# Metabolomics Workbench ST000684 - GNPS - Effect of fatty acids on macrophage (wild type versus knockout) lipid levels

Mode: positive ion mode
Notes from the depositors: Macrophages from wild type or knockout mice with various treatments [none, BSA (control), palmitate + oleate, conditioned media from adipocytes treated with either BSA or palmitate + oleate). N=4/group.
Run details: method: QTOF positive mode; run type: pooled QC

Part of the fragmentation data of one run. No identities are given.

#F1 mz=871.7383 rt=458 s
DOMINANT (over 70%): m/z 813.684
MINOR (10 to 30%): m/z 871.735	184.072
TRACE (up to 10%): m/z 814.685	813.586	811.656

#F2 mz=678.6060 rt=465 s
DOMINANT (over 70%): m/z 59.064
MAJOR (30 to 70%): m/z 661.446	580.543	337.271
MINOR (10 to 30%): m/z 618.193	511.419	291.233	247.198	60.068
TRACE (up to 10%): m/z 661.477	643.579	617.193	209.123	151.156

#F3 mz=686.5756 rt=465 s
DOMINANT (over 70%): m/z 391.285
MAJOR (30 to 70%): m/z 686.575	279.159	149.023
MINOR (10 to 30%): m/z 669.559	669.533	651.535	339.291	167.032
TRACE (up to 10%): m/z 408.318	389.307	387.298	365.301	313.249	261.151	205.087	113.130	71.087

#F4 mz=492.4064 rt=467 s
DOMINANT (over 70%): m/z 102.127
MAJOR (30 to 70%): m/z 492.406	363.174
MINOR (10 to 30%): m/z 475.307	419.231
TRACE (up to 10%): m/z 475.287	475.198	475.185	411.096	383.036	369.014	307.107	251.050	214.178	197.130	149.027	101.107	60.081

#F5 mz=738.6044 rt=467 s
DOMINANT (over 70%): m/z 738.607	369.351
MINOR (10 to 30%): m/z 721.580	335.217
TRACE (up to 10%): m/z 721.667	703.594	703.554	685.561	580.529	370.360	317.214	299.193	287.284	259.236	243.203	203.177	179.144	147.116

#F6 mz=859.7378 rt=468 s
DOMINANT (over 70%): m/z 801.687
MINOR (10 to 30%): m/z 859.731	184.072
TRACE (up to 10%): m/z 802.679

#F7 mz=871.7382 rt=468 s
DOMINANT (over 70%): m/z 813.685
MINOR (10 to 30%): m/z 871.727	184.072
TRACE (up to 10%): m/z 814.693	811.666

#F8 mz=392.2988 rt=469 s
DOMINANT (over 70%): m/z 149.022
MAJOR (30 to 70%): m/z 150.026
MINOR (10 to 30%): m/z 167.032
TRACE (up to 10%): m/z 280.163	279.158	262.151	261.149	168.038	121.028	114.135	113.132	71.087	57.072

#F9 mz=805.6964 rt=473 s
DOMINANT (over 70%): m/z 805.695
TRACE (up to 10%): m/z 802.687	787.660	770.648	770.621	762.553	749.627	415.265	414.269	413.263	187.078	186.078	185.074	184.072	143.153	143.117

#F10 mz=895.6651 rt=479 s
DOMINANT (over 70%): m/z 617.513
MAJOR (30 to 70%): m/z 895.675
MINOR (10 to 30%): m/z 301.142
TRACE (up to 10%): m/z 837.685	618.519	616.564

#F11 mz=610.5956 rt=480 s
DOMINANT (over 70%): m/z 610.591	575.500
MINOR (10 to 30%): m/z 593.605	593.577	575.569	370.360	369.352	337.275	313.270	311.263
TRACE (up to 10%): m/z 593.500	593.473	592.581	561.543	543.525	301.146	88.116	59.062

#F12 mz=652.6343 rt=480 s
DOMINANT (over 70%): m/z 652.627
MAJOR (30 to 70%): m/z 379.284	355.284
MINOR (10 to 30%): m/z 617.555	575.505	547.473	519.443	435.356
TRACE (up to 10%): m/z 617.614	603.532	463.375	435.339	407.317	407.300	381.299	353.270	263.236	59.063

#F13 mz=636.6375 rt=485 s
DOMINANT (over 70%): m/z 636.635	618.619
MINOR (10 to 30%): m/z 619.540	601.529	601.501	600.603	339.287	264.266
TRACE (up to 10%): m/z 604.578	601.576	337.304	337.264	282.286	252.270	59.063

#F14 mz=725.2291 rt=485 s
DOMINANT (over 70%): m/z 725.231	643.531
MINOR (10 to 30%): m/z 665.476
TRACE (up to 10%): m/z 666.499	609.395	335.124	59.063

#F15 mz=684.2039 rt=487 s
DOMINANT (over 70%): m/z 684.204
MINOR (10 to 30%): m/z 429.090	341.018
TRACE (up to 10%): m/z 667.507	651.157	475.013	445.118	415.046	400.988	355.072	324.988	295.107	281.051	266.994	221.085	207.032	147.066

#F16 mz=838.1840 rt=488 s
DOMINANT (over 70%): m/z 779.615
MAJOR (30 to 70%): m/z 778.609	655.620
MINOR (10 to 30%): m/z 654.618
TRACE (up to 10%): m/z 838.185	836.007	633.636	146.980

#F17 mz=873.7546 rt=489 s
DOMINANT (over 70%): m/z 815.704
MINOR (10 to 30%): m/z 873.748	184.072
TRACE (up to 10%): m/z 815.587

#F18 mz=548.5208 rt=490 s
DOMINANT (over 70%): m/z 475.415	419.353
MAJOR (30 to 70%): m/z 149.059
MINOR (10 to 30%): m/z 531.477	167.070	107.048
TRACE (up to 10%): m/z 219.173	205.121	163.111	121.065

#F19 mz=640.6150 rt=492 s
DOMINANT (over 70%): m/z 640.623
MAJOR (30 to 70%): m/z 622.613	605.544
TRACE (up to 10%): m/z 623.555	604.600	604.534	603.532	343.311	342.308	341.297	340.356	340.291	339.287	318.299	300.288	282.280	265.254	264.268

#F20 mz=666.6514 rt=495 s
DOMINANT (over 70%): m/z 631.562
MINOR (10 to 30%): m/z 648.624	369.332	337.276
TRACE (up to 10%): m/z 649.572	648.658	630.630	630.589	618.612	608.587	561.486	551.497	430.370	364.293	282.278	264.269	252.270	59.063

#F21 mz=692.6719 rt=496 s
DOMINANT (over 70%): m/z 692.667
MAJOR (30 to 70%): m/z 414.271	413.266
MINOR (10 to 30%): m/z 302.143	301.139
TRACE (up to 10%): m/z 675.581	675.344	674.636	657.585	634.574	616.601	577.533	577.481	369.333	367.299	264.260	88.112	59.062

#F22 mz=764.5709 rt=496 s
DOMINANT (over 70%): m/z 579.533
TRACE (up to 10%): m/z 729.696	663.460	623.510	577.519	491.374	465.355	413.257	385.274	327.294	306.282	282.278	102.126	88.109

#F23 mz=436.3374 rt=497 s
DOMINANT (over 70%): m/z 436.342
MINOR (10 to 30%): m/z 391.293	377.121	261.048	217.051	167.029	149.023
TRACE (up to 10%): m/z 419.371	419.347	419.318	419.294	395.112	391.272	376.295	279.166	88.112	71.096	59.065

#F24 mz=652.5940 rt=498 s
DOMINANT (over 70%): m/z 617.545
MAJOR (30 to 70%): m/z 652.595
MINOR (10 to 30%): m/z 634.622	353.307	339.290
TRACE (up to 10%): m/z 635.575	635.544	635.385	634.670	616.620	603.553	599.583	355.320	341.310	337.271	266.284	265.273	264.269

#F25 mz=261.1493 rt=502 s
DOMINANT (over 70%): m/z 98.975
MAJOR (30 to 70%): m/z 160.034
MINOR (10 to 30%): m/z 201.111	201.065	159.032	158.998	140.002	99.979
TRACE (up to 10%): m/z 244.123	220.088	200.067	200.055	159.993	140.963	97.991	54.988

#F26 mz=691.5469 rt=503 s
DOMINANT (over 70%): m/z 413.265
MINOR (10 to 30%): m/z 691.554	301.140
TRACE (up to 10%): m/z 623.622	605.602	414.267

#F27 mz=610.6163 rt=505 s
DOMINANT (over 70%): m/z 610.612
MAJOR (30 to 70%): m/z 592.603
MINOR (10 to 30%): m/z 369.353
TRACE (up to 10%): m/z 593.602	593.589	593.568	593.542	593.482	575.563	575.520	561.539	356.074	337.269	313.290	302.312	288.291	270.277	256.259

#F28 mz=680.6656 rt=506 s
DOMINANT (over 70%): m/z 680.665
MAJOR (30 to 70%): m/z 663.454
MINOR (10 to 30%): m/z 607.390	383.315	381.301	59.062
TRACE (up to 10%): m/z 604.608	603.536	575.502	551.329	547.476	519.439	495.270	491.409	463.379	435.344	409.332	407.313

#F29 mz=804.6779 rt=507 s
DOMINANT (over 70%): m/z 804.677
MINOR (10 to 30%): m/z 414.270	413.265	184.074
TRACE (up to 10%): m/z 787.593	769.643	745.466	744.561	744.518	744.479	719.572	703.562	605.557	531.398	505.394	488.288	401.284	369.350

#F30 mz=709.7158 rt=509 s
DOMINANT (over 70%): m/z 709.712
MINOR (10 to 30%): m/z 604.600	88.112
TRACE (up to 10%): m/z 692.662	692.487	674.655	674.486	669.230	630.608	624.570	622.612	622.460	586.608	586.584	341.234	264.262	236.239	59.063

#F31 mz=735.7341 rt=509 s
DOMINANT (over 70%): m/z 735.729
MINOR (10 to 30%): m/z 630.614	88.111
TRACE (up to 10%): m/z 733.204	718.528	700.719	700.393	682.534	648.635	609.239	481.312	447.322	264.269	184.070

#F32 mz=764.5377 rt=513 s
DOMINANT (over 70%): m/z 579.534
TRACE (up to 10%): m/z 705.496	704.583	663.442	607.400	605.549	463.333	385.273	369.348	361.264	345.013	340.285	327.280	306.275	282.277	253.251	102.127	59.062

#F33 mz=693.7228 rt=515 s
DOMINANT (over 70%): m/z 693.716	658.590	579.534
MAJOR (30 to 70%): m/z 415.271	414.267
MINOR (10 to 30%): m/z 676.588	630.618	625.653	606.612	413.281	413.262	302.139	301.143	88.113
TRACE (up to 10%): m/z 676.559	648.619	396.346	340.299

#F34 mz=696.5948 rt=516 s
DOMINANT (over 70%): m/z 581.541
MAJOR (30 to 70%): m/z 369.351
MINOR (10 to 30%): m/z 679.426	381.311
TRACE (up to 10%): m/z 679.653	679.615	679.573	679.557	679.509	678.650	678.565	661.627	661.543	579.542	511.238	371.368	161.130	59.061

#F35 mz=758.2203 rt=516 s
DOMINANT (over 70%): m/z 758.222
MINOR (10 to 30%): m/z 503.105	281.051
TRACE (up to 10%): m/z 755.813	741.242	429.087	415.032	355.067	341.019	326.970	295.100	282.274	266.994	221.085	207.029	184.072	147.064

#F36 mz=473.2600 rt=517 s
DOMINANT (over 70%): m/z 413.265
MINOR (10 to 30%): m/z 59.062
TRACE (up to 10%): m/z 301.125	88.113	59.068

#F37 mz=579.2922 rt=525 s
DOMINANT (over 70%): m/z 301.141
MINOR (10 to 30%): m/z 579.294

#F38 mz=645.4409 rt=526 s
DOMINANT (over 70%): m/z 645.446
TRACE (up to 10%): m/z 628.584	627.647	610.596	610.557	589.371	439.269	383.319	383.205	369.352	367.326	367.239	367.191	343.321	342.327	263.255	262.253	251.255

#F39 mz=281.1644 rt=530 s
DOMINANT (over 70%): m/z 151.028	150.026
MAJOR (30 to 70%): m/z 149.023
MINOR (10 to 30%): m/z 281.165	207.090
TRACE (up to 10%): m/z 239.165	206.089	205.085	160.986	123.032	122.033	121.027	94.038	93.034	65.039	57.072

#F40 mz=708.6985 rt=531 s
DOMINANT (over 70%): m/z 708.692
MINOR (10 to 30%): m/z 519.439	491.409	411.346	59.063
TRACE (up to 10%): m/z 691.584	650.645	632.632	603.534	575.503	547.470	521.456	465.391	463.377	437.364	435.348	409.331	264.267

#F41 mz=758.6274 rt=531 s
DOMINANT (over 70%): m/z 673.632
MAJOR (30 to 70%): m/z 184.071
MINOR (10 to 30%): m/z 599.512	547.469	437.356
TRACE (up to 10%): m/z 756.136	741.632	741.594	740.723	696.625	676.668	673.573	656.644	625.500	491.409	463.369	439.380	411.341

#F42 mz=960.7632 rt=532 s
DOMINANT (over 70%): m/z 960.753
MINOR (10 to 30%): m/z 925.724	599.500
TRACE (up to 10%): m/z 943.794	942.771	926.716	859.673	672.614	645.484	643.467	625.515	623.505	621.481	603.529	597.492	337.270	311.170	309.214

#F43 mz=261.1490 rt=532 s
DOMINANT (over 70%): m/z 98.974
MAJOR (30 to 70%): m/z 159.034	141.001
MINOR (10 to 30%): m/z 220.057	201.062	160.036	139.999
TRACE (up to 10%): m/z 159.993	159.976	159.001	140.976	140.963	99.975	83.000

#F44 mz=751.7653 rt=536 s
DOMINANT (over 70%): m/z 751.765
MAJOR (30 to 70%): m/z 711.381	710.383	102.129
MINOR (10 to 30%): m/z 632.634	88.113
TRACE (up to 10%): m/z 734.678	716.676	709.377	695.347	694.358	650.647	650.624	646.671	282.286	264.274	89.115	59.061

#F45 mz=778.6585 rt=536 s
DOMINANT (over 70%): m/z 778.668
MAJOR (30 to 70%): m/z 743.623
MINOR (10 to 30%): m/z 710.378	575.501	473.331
TRACE (up to 10%): m/z 761.638	760.662	725.618	711.373	577.519	549.486	489.328	467.407	461.298	237.044	221.047	193.017	88.112

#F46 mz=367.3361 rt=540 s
DOMINANT (over 70%): m/z 88.112
MAJOR (30 to 70%): m/z 89.115
MINOR (10 to 30%): m/z 367.336
TRACE (up to 10%): m/z 322.309	301.142	173.132	159.114

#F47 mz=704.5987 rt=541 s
DOMINANT (over 70%): m/z 369.351
MINOR (10 to 30%): m/z 669.560
TRACE (up to 10%): m/z 702.310	686.671	368.189	367.333	308.291	301.213	257.229	243.208	233.226	219.211	215.182	203.178	184.074	175.147	161.131	135.114

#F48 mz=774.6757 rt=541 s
DOMINANT (over 70%): m/z 774.667
MINOR (10 to 30%): m/z 756.591	689.570
TRACE (up to 10%): m/z 756.748	756.738	756.706	756.550	689.592	686.652	630.545	575.490	543.367	413.276	413.253	222.080	221.083	184.074	88.110

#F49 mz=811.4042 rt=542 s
DOMINANT (over 70%): m/z 811.405
MAJOR (30 to 70%): m/z 709.379
TRACE (up to 10%): m/z 794.679	794.630	751.636	600.502	566.483	565.470	552.504	538.453	537.444	516.413	496.450	496.431	492.415	491.408	490.393	184.071

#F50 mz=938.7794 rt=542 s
DOMINANT (over 70%): m/z 938.773	903.742
MINOR (10 to 30%): m/z 601.519	575.499
TRACE (up to 10%): m/z 920.800	920.759	885.734	649.517	647.497	625.513	623.500	621.486	602.531	599.498	577.512	576.508	573.478	311.237

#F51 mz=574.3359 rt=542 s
DOMINANT (over 70%): m/z 279.159
MAJOR (30 to 70%): m/z 205.085	149.023
TRACE (up to 10%): m/z 574.335	296.184

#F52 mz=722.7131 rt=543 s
DOMINANT (over 70%): m/z 722.713
MINOR (10 to 30%): m/z 463.378	425.364	369.352	59.063
TRACE (up to 10%): m/z 705.471	704.702	704.624	671.585	646.647	607.581	575.503	561.489	547.474	477.403	449.359	437.363	423.343

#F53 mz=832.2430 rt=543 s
DOMINANT (over 70%): m/z 832.239
MINOR (10 to 30%): m/z 355.069
TRACE (up to 10%): m/z 815.677	815.234	797.653	603.531	601.507	575.509	533.428	519.436	503.114	429.089	415.034	341.019	326.967	295.114	281.050	221.082

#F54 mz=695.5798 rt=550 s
DOMINANT (over 70%): m/z 695.585
MAJOR (30 to 70%): m/z 580.538
MINOR (10 to 30%): m/z 369.350
TRACE (up to 10%): m/z 677.649	646.640	625.499	579.548	407.255	367.336	327.246	309.238	287.272	273.257	243.207	189.160	161.129	147.116	135.116

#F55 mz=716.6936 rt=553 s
DOMINANT (over 70%): m/z 716.693
MINOR (10 to 30%): m/z 59.063
TRACE (up to 10%): m/z 711.582	699.604	609.257

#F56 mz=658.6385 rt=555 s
DOMINANT (over 70%): m/z 640.629
MINOR (10 to 30%): m/z 658.643	360.351

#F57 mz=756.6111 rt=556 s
DOMINANT (over 70%): m/z 756.604
MAJOR (30 to 70%): m/z 696.589
MINOR (10 to 30%): m/z 337.241
TRACE (up to 10%): m/z 721.663	714.617	694.584	688.573	687.593	687.564	687.548	671.596	636.512	416.307	397.280	369.350	264.267	184.072

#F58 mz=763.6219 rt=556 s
DOMINANT (over 70%): m/z 602.521	466.398
MAJOR (30 to 70%): m/z 746.637	574.490	546.458	492.414	465.394	464.380	463.379
MINOR (10 to 30%): m/z 681.627	601.519	576.507	548.474	520.444	518.430	491.407	490.396	468.413

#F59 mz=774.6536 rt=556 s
DOMINANT (over 70%): m/z 756.727
MAJOR (30 to 70%): m/z 573.490
MINOR (10 to 30%): m/z 689.574	575.506	551.502	550.484	503.407	479.402	477.390	264.269	262.257
TRACE (up to 10%): m/z 757.680	601.507	547.477	529.428	501.402	475.370	453.394

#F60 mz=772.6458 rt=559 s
DOMINANT (over 70%): m/z 772.649
MAJOR (30 to 70%): m/z 687.567	549.487
MINOR (10 to 30%): m/z 710.572	499.375
TRACE (up to 10%): m/z 755.652	755.500	754.673	671.590	665.378	551.492	501.401	501.381	451.407	319.220	263.160	184.071	137.132

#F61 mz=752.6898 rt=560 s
DOMINANT (over 70%): m/z 752.683
MINOR (10 to 30%): m/z 88.112
TRACE (up to 10%): m/z 750.271	735.693	717.689	717.604	703.662	611.538	576.498	563.480	562.502	508.446	506.429	455.403	454.401	453.371	369.353	361.283

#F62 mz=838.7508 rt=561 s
DOMINANT (over 70%): m/z 565.480	519.439
MAJOR (30 to 70%): m/z 821.666	621.489	593.514	543.441	541.426	517.426
MINOR (10 to 30%): m/z 773.536	761.503	599.505	597.487	551.504	545.456	523.474	337.272
TRACE (up to 10%): m/z 791.551	595.471

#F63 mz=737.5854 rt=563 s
DOMINANT (over 70%): m/z 578.525
MAJOR (30 to 70%): m/z 702.577
MINOR (10 to 30%): m/z 579.537	577.515	552.504	464.382	463.375	438.364	437.358	432.292	369.242
TRACE (up to 10%): m/z 720.591	702.652	524.471	523.466	466.396	440.369	88.112

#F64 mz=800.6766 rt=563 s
DOMINANT (over 70%): m/z 782.737
MINOR (10 to 30%): m/z 502.495	264.268
TRACE (up to 10%): m/z 783.645	780.235	718.601	599.509	577.498	520.501	503.402	500.479	479.406	392.286	280.260	236.234

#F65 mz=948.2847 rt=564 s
DOMINANT (over 70%): m/z 948.285
TRACE (up to 10%): m/z 945.761	931.783	931.751	665.515	652.545	59.061

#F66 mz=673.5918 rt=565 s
DOMINANT (over 70%): m/z 673.589	369.351
MINOR (10 to 30%): m/z 367.333
TRACE (up to 10%): m/z 655.589	561.472	305.246	287.272	273.261	247.241	243.212	219.209	215.176	189.161	175.149	161.129	149.131	147.115	121.100

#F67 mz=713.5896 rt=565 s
DOMINANT (over 70%): m/z 496.445
MAJOR (30 to 70%): m/z 524.476	495.441	468.413	440.382	439.378
MINOR (10 to 30%): m/z 467.409
TRACE (up to 10%): m/z 711.367	552.505	551.509	523.471	412.348	411.348	345.240	239.237	211.204	183.173

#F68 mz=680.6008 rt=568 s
DOMINANT (over 70%): m/z 663.451	369.351
MAJOR (30 to 70%): m/z 663.573	295.224
MINOR (10 to 30%): m/z 607.390	551.327	495.264	277.215
TRACE (up to 10%): m/z 663.357	662.666	645.667	439.205	259.240	243.208	175.145	161.135	147.118	135.118

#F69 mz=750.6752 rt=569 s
DOMINANT (over 70%): m/z 750.668
MINOR (10 to 30%): m/z 549.486	88.113
TRACE (up to 10%): m/z 715.682	715.575	709.407	591.535	577.514	563.503	521.463	505.423	495.445	493.424	479.409	477.395	465.391	453.395	451.376

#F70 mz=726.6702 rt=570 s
DOMINANT (over 70%): m/z 726.663
MINOR (10 to 30%): m/z 509.455	481.423	467.407	453.390
TRACE (up to 10%): m/z 691.656	685.431	537.481	523.477	495.435	439.380	88.113

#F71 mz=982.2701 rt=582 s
DOMINANT (over 70%): m/z 982.275
TRACE (up to 10%): m/z 938.683	922.678	897.721	897.679	848.674	821.672	505.110	504.106	431.105	431.071	430.080	429.091	357.077	355.068	282.056	281.053	221.085

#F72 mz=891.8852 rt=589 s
DOMINANT (over 70%): m/z 547.471
MAJOR (30 to 70%): m/z 875.713	571.470
MINOR (10 to 30%): m/z 891.892	647.504	621.484	597.490	595.473	577.521	573.487
TRACE (up to 10%): m/z 874.774	619.522	619.470	593.517	575.505	313.273	311.240	285.239

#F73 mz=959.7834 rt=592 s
DOMINANT (over 70%): m/z 959.790
MINOR (10 to 30%): m/z 899.674
TRACE (up to 10%): m/z 956.703	901.721	901.691	900.673	900.629	899.750	899.617	874.700	798.680	664.488	664.444	601.519	597.496	575.505	59.063

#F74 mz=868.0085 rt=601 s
DOMINANT (over 70%): m/z 523.471
MINOR (10 to 30%): m/z 851.713	623.502	595.476
TRACE (up to 10%): m/z 611.881	601.514	599.512	597.483	580.528	579.521	571.462	549.489	547.477	521.458	313.271	311.235	293.226	285.242
